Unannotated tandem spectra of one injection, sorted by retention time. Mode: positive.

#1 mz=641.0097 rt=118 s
strong (>30%): 602.027 641.002
medium (5-30%): 123.995 246.927 248.984 269.966 337.001 402.888 518.006 563.015 582.011 601.903 603.033 637.965

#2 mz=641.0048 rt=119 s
strong (>30%): 602.029 640.999
medium (5-30%): 212.914 244.922 247.904 281.186 423.987 468.509 499.991 517.903 520.018 575.473 582.015 603.021

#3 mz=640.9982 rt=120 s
strong (>30%): 602.024
medium (5-30%): 260.057 268.986 302.063 311.950 332.932 334.021 455.991 540.006 541.999 545.480 582.010 601.858 604.050

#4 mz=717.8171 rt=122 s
strong (>30%): 138.054 168.065 204.087 366.141
medium (5-30%): 126.053 139.056 205.088 367.144 461.237 589.311 602.011 622.030 704.376 705.353

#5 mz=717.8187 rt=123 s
strong (>30%): 138.054 168.065 204.087 366.140
medium (5-30%): 126.056 139.056 144.064 186.074 233.126 367.143 589.296 622.027 704.365 705.348

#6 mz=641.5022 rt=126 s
strong (>30%): 271.935 281.950 288.700 562.013 582.022 601.959 602.028 604.039 617.986 619.921 630.957
medium (5-30%): 247.935 279.021 326.927

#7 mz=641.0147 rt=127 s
strong (>30%): 602.028 641.005
medium (5-30%): 75.044 232.932 246.926 337.997 393.981 429.182 455.983 485.195 563.950 582.018 603.024 637.984

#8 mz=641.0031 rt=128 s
strong (>30%): 602.023 641.000
medium (5-30%): 190.972 243.938 289.001 329.947 331.001 383.101 498.001 518.012 540.007 562.009 582.019 603.020

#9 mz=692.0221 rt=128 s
strong (>30%): 622.028
medium (5-30%): 141.102 228.930 245.947 322.928 336.956 368.112 475.993 517.997 538.769 562.011 621.928 666.988 671.296

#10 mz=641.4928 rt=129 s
strong (>30%): 602.015 641.495
medium (5-30%): 206.962 210.919 234.935 289.952 373.965 415.979 455.978 518.002 540.005 603.030 622.048 637.976

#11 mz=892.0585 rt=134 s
strong (>30%): 271.031 622.029
medium (5-30%): 156.011 540.004 623.038
weak (<5%): 273.031 331.949 393.973

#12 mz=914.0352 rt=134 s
strong (>30%): 293.014
medium (5-30%): 138.053 215.950 294.021 296.012 334.039 344.993 559.018 564.434 622.032 638.461 644.004 670.554 784.662

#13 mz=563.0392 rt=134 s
strong (>30%): 293.012
medium (5-30%): 97.099 273.029 290.016 294.014 295.009 363.006 403.675 417.172 428.038 443.842 444.079 517.020 560.649

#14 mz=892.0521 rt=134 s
strong (>30%): 271.031 622.028
medium (5-30%): 156.011 273.028 540.000 623.027 624.033
weak (<5%): 247.936 477.988 558.018

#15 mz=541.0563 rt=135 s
strong (>30%): 156.011 271.032
medium (5-30%): 97.062 131.119 245.052 269.206 272.007 273.031 281.099 320.910 429.049 474.476
weak (<5%): 158.012 356.959

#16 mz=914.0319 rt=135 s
strong (>30%): 293.012
medium (5-30%): 132.045 247.929 292.103 294.023 294.994 383.105 489.425 568.399 604.772 644.006 675.414 746.169 771.989

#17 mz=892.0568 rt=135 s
strong (>30%): 271.033 622.031
medium (5-30%): 156.012 272.033 273.027 477.987 540.006 623.026
weak (<5%): 270.998 413.972

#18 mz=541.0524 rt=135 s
strong (>30%): 156.012 271.034
medium (5-30%): 155.983 186.076 199.008 271.132 272.032 273.024 361.130 395.979 400.782 412.932 465.511 538.220

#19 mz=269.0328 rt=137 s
strong (>30%): 156.011
medium (5-30%): 92.050 108.044 116.028 155.985 198.025
weak (<5%): 210.082

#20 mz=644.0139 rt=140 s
strong (>30%): 644.009
medium (5-30%): 602.019 641.003 641.509 642.008
weak (<5%): 211.042 252.931 315.209 336.928 455.996 528.863 538.494 577.939 641.766

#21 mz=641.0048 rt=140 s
strong (>30%): 602.024 641.000
medium (5-30%): 204.087 228.968 254.932 311.985 312.953 455.979 517.979 518.006 601.938 603.011 622.033 623.033

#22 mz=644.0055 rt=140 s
strong (>30%): 644.011
medium (5-30%): 602.027 641.004 641.500
weak (<5%): 158.934 523.016 542.004 570.238 577.940 592.316 603.017 625.322 640.596 642.004

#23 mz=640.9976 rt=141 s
strong (>30%): 244.929 602.018
medium (5-30%): 164.930 183.953 248.976 307.962 332.894 358.401 453.981 477.994 518.006 540.023 582.021 637.961

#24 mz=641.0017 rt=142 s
strong (>30%): 602.024 641.002
medium (5-30%): 206.964 207.960 210.921 223.057 296.137 337.105 444.958 471.935 541.203 545.587 582.015 622.027

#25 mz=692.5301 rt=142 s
strong (>30%): 622.025
medium (5-30%): 140.997 145.055 182.041 294.980 393.977 475.994 477.999 541.014 602.009 623.037 628.497 667.520 677.988

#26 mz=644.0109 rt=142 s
strong (>30%): 644.012
medium (5-30%): 641.004
weak (<5%): 149.100 268.996 279.999 310.887 455.993 535.139 538.026 582.014 602.027 603.039 637.979 641.503

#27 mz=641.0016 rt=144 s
strong (>30%): 602.025 641.003
medium (5-30%): 188.013 289.932 329.226 387.102 471.980 539.999 582.022 601.955 622.031 623.025 629.796 637.964

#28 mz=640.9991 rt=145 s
strong (>30%): 602.020 641.003
medium (5-30%): 204.086 208.970 367.773 407.156 435.915 455.979 469.820 521.990 540.013 562.010 582.019 594.219

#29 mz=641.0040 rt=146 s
strong (>30%): 602.013 641.000
medium (5-30%): 317.113 393.979 425.947 455.993 466.744 472.878 479.978 518.002 542.015 583.026 603.033 609.408

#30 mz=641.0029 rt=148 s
strong (>30%): 602.021 641.001
medium (5-30%): 212.921 246.923 291.967 371.923 373.961 435.995 520.915 540.016 561.982 621.996 637.962 638.265

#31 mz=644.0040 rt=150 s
strong (>30%): 644.010
medium (5-30%): 602.020 641.002 641.497
weak (<5%): 227.958 375.962 406.999 508.977 515.991 522.424 586.963 622.021 631.017 642.008

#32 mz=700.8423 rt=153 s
strong (>30%): 204.094 366.138 644.012
medium (5-30%): 138.056 227.175 247.915 262.913 480.383 602.043 622.027 641.005 645.010 670.418 692.926

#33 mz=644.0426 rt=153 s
strong (>30%): 602.018 641.002
medium (5-30%): 116.069 311.124 455.989 526.991 540.016 571.522 582.050 603.034 622.022 622.054 637.984 641.237

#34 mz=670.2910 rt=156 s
strong (>30%): 622.031
medium (5-30%): 91.032 147.068 168.066 204.975 329.853 330.177 354.136 363.789 393.975 495.394 552.906 616.728 623.028

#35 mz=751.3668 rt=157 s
strong (>30%): 138.053 204.085 366.138
medium (5-30%): 98.059 168.064 186.079 199.109 205.090 234.108 294.187 367.148 545.291 729.952 751.378

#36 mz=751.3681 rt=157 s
strong (>30%): 138.054 168.065 204.086 366.138
medium (5-30%): 126.055 181.097 187.144 205.088 367.152 545.286 546.307 589.311 622.062 670.346

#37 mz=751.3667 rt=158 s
strong (>30%): 138.054 168.065 204.087 366.139
medium (5-30%): 126.056 144.064 186.077 199.107 228.133 234.113 367.144 545.290 546.293 670.345

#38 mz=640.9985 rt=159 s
strong (>30%): 602.025 641.004
medium (5-30%): 211.142 251.047 268.960 288.934 302.146 391.989 518.004 538.007 540.003 582.010 603.032 637.966

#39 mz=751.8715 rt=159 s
strong (>30%): 138.054 168.065 186.077 204.091 366.140
medium (5-30%): 127.037 144.067 181.104 199.111 205.087 312.196 367.146 545.292 729.939

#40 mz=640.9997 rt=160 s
strong (>30%): 602.022 641.000
medium (5-30%): 240.133 246.921 334.954 397.124 472.437 542.002 562.013 563.023 611.975 617.967 622.023 637.952

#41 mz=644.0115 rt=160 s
strong (>30%): 644.012
medium (5-30%): 602.027 641.004 641.507
weak (<5%): 101.117 335.108 518.008 542.014 582.020 597.960 603.031 604.032 641.269 641.968

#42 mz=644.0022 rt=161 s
strong (>30%): 644.009
medium (5-30%): 602.020 641.000 641.506
weak (<5%): 170.972 288.920 301.061 337.951 455.988 517.996 601.979 603.017 641.926 642.000

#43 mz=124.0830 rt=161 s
strong (>30%): 124.086
medium (5-30%): 79.056 81.031 84.957

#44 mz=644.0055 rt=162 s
strong (>30%): 644.011
medium (5-30%): 602.026 641.002 641.503
weak (<5%): 183.953 243.048 329.962 478.976 562.005 590.076 603.032 622.031 641.212 642.012

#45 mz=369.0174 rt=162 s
strong (>30%): 120.975 129.024 194.992 228.912 229.931 246.917 247.927 254.921 281.081 297.701 297.967 304.169 348.713 349.018

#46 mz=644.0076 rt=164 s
strong (>30%): 644.011
medium (5-30%): 602.027 641.004
weak (<5%): 187.011 197.123 234.986 330.151 337.172 404.698 517.998 603.026 641.411 641.504 641.998

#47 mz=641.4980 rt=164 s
strong (>30%): 602.026
medium (5-30%): 121.980 226.967 243.939 276.971 294.937 318.713 334.233 358.898 371.960 428.272 431.117 518.005 603.026

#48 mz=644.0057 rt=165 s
strong (>30%): 644.012
medium (5-30%): 602.021 641.005
weak (<5%): 200.011 317.682 336.011 452.081 475.993 540.001 603.035 637.965 640.204 641.505 642.246

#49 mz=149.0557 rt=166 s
strong (>30%): 149.059
medium (5-30%): 97.006 105.032 107.067 110.010 126.017

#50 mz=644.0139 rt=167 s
strong (>30%): 644.010
medium (5-30%): 602.022 641.007
weak (<5%): 248.924 249.963 290.924 301.148 489.544 514.888 518.003 519.970 595.621 641.506 642.010

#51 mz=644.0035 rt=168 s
strong (>30%): 518.016 602.023 641.004 641.513
medium (5-30%): 129.065 208.937 265.947 282.967 385.337 515.578 603.030 619.973 622.034 637.959

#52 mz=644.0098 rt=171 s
strong (>30%): 644.013
medium (5-30%): 602.022 641.004 641.503
weak (<5%): 227.044 232.989 309.950 314.042 349.009 417.078 456.704 581.018 622.028 641.702

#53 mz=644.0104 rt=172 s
strong (>30%): 644.011
medium (5-30%): 602.020 640.998 641.519
weak (<5%): 212.069 228.919 290.928 517.995 530.239 546.433 562.011 603.023 637.963 641.480

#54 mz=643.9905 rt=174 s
strong (>30%): 602.020 641.003
medium (5-30%): 232.987 275.096 294.936 422.915 469.208 477.980 505.343 570.587 602.992 637.981 641.501 642.038

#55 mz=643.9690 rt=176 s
strong (>30%): 602.021 640.997 641.515
medium (5-30%): 212.967 215.968 256.972 351.986 368.267 447.795 463.936 556.199 582.000 584.171 622.038

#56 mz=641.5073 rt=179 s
strong (>30%): 295.200 368.872 522.007 561.995 582.016 602.014 603.026 617.960 641.507
medium (5-30%): 249.917 305.949 330.921 351.979 564.960

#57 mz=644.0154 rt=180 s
strong (>30%): 644.008
medium (5-30%): 602.021 641.006 641.506
weak (<5%): 112.958 354.152 359.003 487.253 518.010 561.998 602.591 603.007 604.056 637.968

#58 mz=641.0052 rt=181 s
strong (>30%): 602.023 641.002
medium (5-30%): 314.942 330.002 330.952 338.113 391.977 398.962 455.997 497.021 509.857 582.012 601.969 637.973

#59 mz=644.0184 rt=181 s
strong (>30%): 644.011
medium (5-30%): 177.011 602.024 622.020 641.011 641.512
weak (<5%): 109.087 250.053 311.958 462.824 497.239 562.031 603.039 627.416

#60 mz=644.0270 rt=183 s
strong (>30%): 602.023 641.012 642.010
medium (5-30%): 123.041 253.139 314.189 455.995 472.942 530.894 550.910 559.011 562.022 603.028 617.984

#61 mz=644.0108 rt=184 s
strong (>30%): 644.011
medium (5-30%): 602.024 641.006
weak (<5%): 101.008 242.133 406.984 448.930 603.020 616.575 622.040 640.752 641.501 641.997 642.349

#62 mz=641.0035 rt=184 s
strong (>30%): 602.023 640.999
medium (5-30%): 204.981 237.993 334.938 455.983 476.893 477.979 546.866 562.007 575.105 582.020 634.267 637.965

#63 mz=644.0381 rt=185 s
strong (>30%): 582.023 602.030 603.023 641.006 641.513
medium (5-30%): 158.969 181.019 242.997 324.071 327.998 545.247 622.035 631.617 632.328

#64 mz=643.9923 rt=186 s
strong (>30%): 602.028 641.008 641.506
medium (5-30%): 168.007 245.907 293.921 325.188 349.996 434.655 501.070 534.207 540.011 582.006 585.520

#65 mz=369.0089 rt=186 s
strong (>30%): 247.934
medium (5-30%): 164.006 192.889 210.919 245.977 248.984 265.025 271.939 297.986 310.203 329.018 348.004 349.008 360.009

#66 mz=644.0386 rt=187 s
strong (>30%): 602.023 641.001
medium (5-30%): 177.003 330.064 332.016 381.935 385.030 469.529 503.197 570.976 603.026 637.948 641.497 642.004

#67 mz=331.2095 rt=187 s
strong (>30%): 149.059 331.213
medium (5-30%): 97.027 105.033 141.091 150.063 159.010 190.949 192.908 227.958 247.084 273.086 287.860 290.073

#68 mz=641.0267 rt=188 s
strong (>30%): 248.952 329.959 373.967 582.003 602.023 617.970
medium (5-30%): 204.131 286.170 307.992 360.009 413.182 435.968 455.997 637.986

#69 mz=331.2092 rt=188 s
strong (>30%): 149.057 331.210
medium (5-30%): 99.986 121.101 135.084 139.076 150.068 186.095 324.066 329.193
weak (<5%): 149.025 232.915 246.970 273.039

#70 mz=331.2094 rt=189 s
strong (>30%): 331.208
medium (5-30%): 149.057 150.062 329.195
weak (<5%): 137.059 222.935 263.083 270.869 278.062 297.043 309.091 313.748 328.372 329.237

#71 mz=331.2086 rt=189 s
strong (>30%): 331.209
medium (5-30%): 149.060 329.194
weak (<5%): 75.038 105.034 118.964 120.082 171.139 189.124 193.036 222.090 263.089 284.049 303.150

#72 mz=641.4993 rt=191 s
strong (>30%): 238.053 527.284 535.156 602.021 603.035
medium (5-30%): 175.955 310.983 389.004 392.843 520.013 556.936 565.415 581.996 609.067

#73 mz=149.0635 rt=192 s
strong (>30%): 149.060
medium (5-30%): 99.003 105.034 119.020 123.988 130.010

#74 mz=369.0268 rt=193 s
strong (>30%): 138.991 154.940 247.244 247.931 258.921 298.006 331.001 335.774 339.003 340.005 348.722 349.009 358.019 360.014

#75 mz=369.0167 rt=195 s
strong (>30%): 163.012 167.019 182.091 204.855 227.929 254.923 265.832 276.985 279.996 290.008 338.695 348.651 348.679 359.007

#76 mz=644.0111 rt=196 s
strong (>30%): 644.011
medium (5-30%): 602.019 641.003 641.496
weak (<5%): 166.914 189.121 309.958 320.899 355.967 500.172 563.473 615.928 632.264 641.694

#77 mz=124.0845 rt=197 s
strong (>30%): 124.087
medium (5-30%): 105.033
weak (<5%): 83.087 102.969

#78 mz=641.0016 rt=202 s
strong (>30%): 602.024 641.002
medium (5-30%): 204.094 263.126 354.853 357.196 426.045 458.003 488.463 499.224 516.624 553.513 571.071 637.981

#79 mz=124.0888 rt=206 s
strong (>30%): 124.086
medium (5-30%): 123.077 123.117 123.973

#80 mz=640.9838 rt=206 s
strong (>30%): 179.012 300.901 356.935 406.029 435.979 448.067 474.974 496.423 545.540 568.661 597.957 602.027 603.041 634.476

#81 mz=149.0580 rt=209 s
strong (>30%): 149.059
medium (5-30%): 95.010 99.045 105.033 108.988 116.045 116.976 118.022 122.019 126.997 130.030 130.085 132.002

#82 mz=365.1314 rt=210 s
strong (>30%): 365.134
medium (5-30%): 83.027 102.019 118.926 140.033 149.061 172.092 193.085 290.911 321.652 331.211 334.942 348.726 363.158

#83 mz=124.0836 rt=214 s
strong (>30%): 124.087
medium (5-30%): 84.054 84.958 109.026
weak (<5%): 107.061 109.074

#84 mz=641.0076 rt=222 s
strong (>30%): 186.969 414.097 502.234 533.592 539.597 601.982 602.035 603.027 641.007
medium (5-30%): 391.243 412.925 520.206 532.027 575.942

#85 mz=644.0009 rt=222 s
strong (>30%): 644.009
medium (5-30%): 641.002
weak (<5%): 120.056 255.120 288.952 309.952 423.810 456.984 498.016 542.004 583.034 603.025 641.504 642.019

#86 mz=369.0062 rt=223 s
strong (>30%): 116.986 175.150 194.920 225.165 247.933 294.946 311.946 313.944 338.949 340.016 348.752 349.007 355.963 360.034

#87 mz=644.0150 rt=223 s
strong (>30%): 644.009
medium (5-30%): 518.009 540.013 602.017 641.008
weak (<5%): 212.916 218.053 244.917 280.025 331.958 462.930 579.841 603.025 640.951

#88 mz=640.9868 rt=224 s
strong (>30%): 602.021
medium (5-30%): 167.999 171.097 178.126 200.956 301.906 332.151 347.949 414.954 493.236 518.007 519.748 542.024 603.027

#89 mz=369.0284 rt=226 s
strong (>30%): 120.975 136.994 152.986 243.939 247.932 307.015 329.004 329.662 332.935 349.002 349.204 358.015 359.011 360.007

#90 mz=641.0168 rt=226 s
strong (>30%): 126.025 161.001 176.027 274.932 312.170 318.681 364.866 372.073 466.207 488.497 540.000 583.014 602.025 617.994

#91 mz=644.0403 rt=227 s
strong (>30%): 640.998
medium (5-30%): 281.089 316.946 367.030 403.980 419.197 460.493 566.030 571.782 576.539 602.022 621.629 640.230 641.511

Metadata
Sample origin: Homo sapiens
Mass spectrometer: impact
Extract: ethanol-water (9:1)
Method: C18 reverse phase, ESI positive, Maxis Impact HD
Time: day 0
Clinical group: healthy
Material: feces
Title: Malawi Legume Study
